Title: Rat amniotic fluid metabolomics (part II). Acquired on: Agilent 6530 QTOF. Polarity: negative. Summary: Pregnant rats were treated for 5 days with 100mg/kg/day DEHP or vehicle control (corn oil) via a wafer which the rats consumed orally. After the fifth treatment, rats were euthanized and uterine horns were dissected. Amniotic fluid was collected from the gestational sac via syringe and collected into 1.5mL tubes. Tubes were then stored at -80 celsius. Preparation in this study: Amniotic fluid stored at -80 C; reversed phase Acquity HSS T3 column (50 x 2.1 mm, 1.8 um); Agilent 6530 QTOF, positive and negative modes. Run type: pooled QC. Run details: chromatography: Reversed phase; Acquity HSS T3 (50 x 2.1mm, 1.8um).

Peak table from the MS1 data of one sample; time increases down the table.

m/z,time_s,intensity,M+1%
171.138,1493,2.1e3,-
184.899,1493,1.4e3,-
906.584,1493,1.2e3,86
827.626,1493,1.1e3,-
877.642,1494,1.8e3,-
868.568,1494,1.2e3,-
289.919,1494,1.0e3,-
946.580,1494,1.7e3,64
348.955,1494,1.3e3,-
748.528,1495,2.8e3,62
232.920,1495,1.3e3,-
221.901,1495,1.1e3,-
130.877,1495,1.5e3,-
134.891,1496,4.2e3,-
197.810,1496,1.2e3,-
193.857,1496,1.2e3,-
393.150,1496,1.0e3,-
742.538,1496,2.8e3,49
792.553,1497,1.1e3,-
964.485,1498,1.2e3,57
165.896,1499,1.8e3,-
902.516,1499,1.5e3,53
429.190,1499,1.0e3,-
834.526,1499,4.2e3,51
941.539,1499,1.3e3,-
896.497,1499,1.3e3,60
984.549,1500,4.6e3,56
173.958,1500,4.6e3,-
990.565,1500,3.3e3,62
974.526,1500,1.1e3,58
171.947,1500,1.0e3,-
912.551,1500,2.8e3,49
762.562,1500,1.1e3,47
858.535,1501,1.7e3,-
980.535,1501,1.2e3,55
571.499,1501,2.0e3,32
974.516,1501,1.4e3,-
793.585,1501,1.4e3,-
581.522,1502,1.1e3,34
667.476,1502,1.1e3,57
284.265,1502,9.9e2,-
790.596,1502,4.7e3,50
888.562,1503,2.1e3,-
215.954,1503,1.2e3,-
696.488,1504,3.9e3,61
960.548,1504,3.0e3,54
966.564,1504,2.3e3,65
170.870,1504,1.5e3,-
820.563,1504,4.7e3,48
203.972,1504,2.7e3,-
888.555,1504,2.5e3,43
774.543,1504,1.4e3,56
381.261,1504,1.2e3,-
916.538,1504,1.2e3,78
400.159,1504,1.0e3,-
889.551,1504,1.0e3,75
148.934,1505,1.6e3,-
209.921,1505,1.2e3,-
956.537,1505,9.1e2,80
853.645,1506,1.8e3,-
381.373,1506,1.2e3,-
923.587,1507,1.1e3,-
175.957,1507,9.5e2,-
880.603,1508,1.8e3,53
165.896,1509,1.7e3,-
193.943,1509,1.1e3,-
912.578,1509,9.3e2,63
699.476,1509,1.4e3,-
768.523,1509,1.4e3,40
764.581,1510,4.5e3,43
818.556,1510,1.5e3,59
174.870,1510,1.1e3,-
833.521,1511,4.0e3,-
232.917,1512,1.2e3,-
130.878,1512,1.5e3,-
378.916,1513,1.1e3,-
857.521,1513,3.3e3,-
842.533,1514,3.2e3,43
904.504,1514,1.6e3,56
972.491,1514,1.2e3,69
910.523,1514,1.1e3,-
268.854,1514,9.7e2,-
260.906,1514,9.5e2,-
184.900,1515,1.1e3,-
149.921,1515,1.2e3,-
230.874,1516,1.3e3,-
675.475,1516,1.2e3,47
508.877,1516,1.0e3,-
378.918,1517,1.4e3,-
248.965,1518,2.3e3,-
576.219,1518,1.5e3,27
584.249,1518,9.9e2,-
574.220,1518,9.6e2,56
967.009,1518,9.1e2,-
858.574,1519,2.4e3,47
780.568,1519,1.4e3,42
180.973,1519,1.2e3,-
926.571,1519,9.3e2,-
726.543,1519,1.9e3,58
793.598,1519,1.7e3,-
289.919,1519,1.2e3,-
794.578,1519,9.5e2,-
872.612,1520,1.1e3,-
856.607,1520,2.8e3,67
871.620,1520,1.9e3,57
184.901,1520,1.4e3,-
651.475,1520,9.2e2,41
818.535,1521,2.3e3,61
362.940,1521,1.4e3,-
880.508,1521,1.0e3,-
938.602,1522,2.7e3,85
698.503,1522,2.2e3,53
602.529,1522,1.9e3,41
852.658,1522,1.8e3,61
278.885,1522,1.5e3,-
218.957,1522,1.3e3,-
268.852,1522,1.2e3,-
842.628,1522,2.4e3,50
372.901,1523,1.5e3,-
232.913,1526,1.4e3,-
169.834,1526,1.0e3,-
226.977,1526,1.0e3,-
874.581,1527,2.2e3,48
830.641,1527,1.1e3,47
942.570,1527,1.1e3,64
796.563,1527,1.8e3,63
269.841,1527,9.8e2,-
936.555,1527,9.2e2,64
201.888,1528,2.6e3,-
776.558,1529,2.4e3,50
115.953,1529,1.1e3,-
414.889,1529,1.1e3,-
259.872,1529,1.1e3,-
230.872,1530,2.4e3,-
304.913,1531,2.0e3,-
162.933,1531,9.7e2,-
284.878,1532,2.1e3,30
857.601,1532,1.8e3,-
189.918,1532,1.2e3,-
215.872,1532,9.4e2,-
840.617,1533,1.5e3,50
245.892,1533,1.1e3,-
218.957,1534,1.2e3,-
829.644,1535,2.6e3,56
744.556,1536,3.9e3,52
148.938,1536,9.3e2,-
191.861,1536,1.9e3,-
794.572,1537,1.5e3,56
278.887,1537,1.2e3,-
289.919,1537,1.1e3,-
918.554,1537,1.0e3,63
192.830,1537,9.3e2,-
822.580,1538,2.4e3,47
962.570,1538,1.4e3,46
968.585,1538,1.3e3,53
231.929,1538,1.2e3,-
195.811,1538,1.1e3,-
125.873,1538,1.0e3,-
890.569,1538,9.9e2,-
428.187,1538,9.5e2,-
173.927,1538,4.8e3,-
900.595,1538,3.4e3,61
968.578,1538,1.3e3,54
362.948,1538,1.3e3,-
197.809,1539,1.5e3,-
268.852,1539,1.3e3,-
232.918,1539,1.1e3,-
882.624,1539,1.1e3,-
167.838,1539,9.2e2,-
115.955,1540,1.7e3,-
218.957,1540,1.4e3,-
651.476,1541,2.4e3,43
230.875,1541,1.4e3,-
845.632,1541,2.9e3,56
913.611,1541,1.2e3,51
194.926,1541,1.0e3,-
992.632,1541,9.0e2,-
923.646,1542,3.7e3,54
985.616,1542,1.7e3,-
203.972,1542,1.4e3,-
174.873,1542,1.1e3,-
184.902,1542,1.2e3,-
289.918,1542,1.1e3,-
941.608,1543,1.5e3,76
991.633,1543,1.3e3,-
913.622,1543,9.7e2,63
805.639,1543,9.4e2,-
774.535,1543,1.0e3,75
352.918,1544,1.4e3,-
379.269,1544,1.4e3,-
270.846,1544,9.8e2,-
175.959,1544,9.8e2,-
776.557,1545,1.4e3,-
260.902,1546,1.6e3,-
395.393,1546,1.0e3,30
219.838,1547,9.3e2,-
271.837,1547,9.2e2,-
162.931,1547,9.2e2,-
833.520,1548,3.3e3,57
482.874,1548,9.3e2,-
